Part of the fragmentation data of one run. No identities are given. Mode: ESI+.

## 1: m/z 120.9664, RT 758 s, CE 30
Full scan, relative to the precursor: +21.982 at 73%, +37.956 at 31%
m/z:
66.3048; 69.7998; 82.0418; 94.8474; 107.2846; 108.2421; 109.3976
RA:
0.86; 1.00; 0.73; 0.72; 0.93; 0.82; 0.84

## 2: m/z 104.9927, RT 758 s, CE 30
m/z:
51.0014; 60.0814; 61.0849; 82.9149; 85.8844
RA:
0.21; 0.47; 1.00; 0.20; 0.31

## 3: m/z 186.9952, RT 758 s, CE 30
m/z:
104.9928
RA:
1.00

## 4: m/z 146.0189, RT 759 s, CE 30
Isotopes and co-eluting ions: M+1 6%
m/z:
55.9473; 60.0814; 71.0338; 87.0446
RA:
0.11; 0.39; 0.11; 1.00

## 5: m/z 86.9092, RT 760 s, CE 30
m/z:
86.9093
RA:
1.00

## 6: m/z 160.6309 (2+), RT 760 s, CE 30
m/z:
55.0550; 60.0815; 61.0849; 83.0498; 101.0602; 102.0635
RA:
0.16; 0.67; 0.06; 0.15; 1.00; 0.15

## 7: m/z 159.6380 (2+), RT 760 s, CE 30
m/z:
55.0550; 60.0815; 83.0498; 101.0602
RA:
0.11; 0.54; 0.13; 1.00

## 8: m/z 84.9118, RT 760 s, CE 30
m/z:
84.9119; 84.9627
RA:
1.00; 0.01

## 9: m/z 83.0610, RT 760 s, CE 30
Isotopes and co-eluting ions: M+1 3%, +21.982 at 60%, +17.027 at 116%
m/z:
54.0345; 55.0298; 55.0549; 56.0502; 83.0610
RA:
0.01; 0.01; 0.01; 0.05; 1.00

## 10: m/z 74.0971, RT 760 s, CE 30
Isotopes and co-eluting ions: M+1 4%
m/z:
56.0502; 57.0342; 57.0454; 70.0658; 74.0971
RA:
0.20; 0.10; 0.01; 0.01; 1.00

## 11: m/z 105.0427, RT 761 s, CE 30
m/z:
59.0692; 60.0815; 61.0848; 80.9651; 88.0117
RA:
0.18; 0.75; 1.00; 0.18; 0.17

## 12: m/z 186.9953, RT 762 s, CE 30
m/z:
104.9927
RA:
1.00

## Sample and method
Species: Mus musculus
Mass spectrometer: Thermo Q Exactive HF-X Orbitrap
Genotype: hepatic Pptc7 knockout
Treatment: fasting 18 h
Extract: acetonitrile/methanol/water 4/4/2
Material: Liver
Method: HILIC positive mode
Data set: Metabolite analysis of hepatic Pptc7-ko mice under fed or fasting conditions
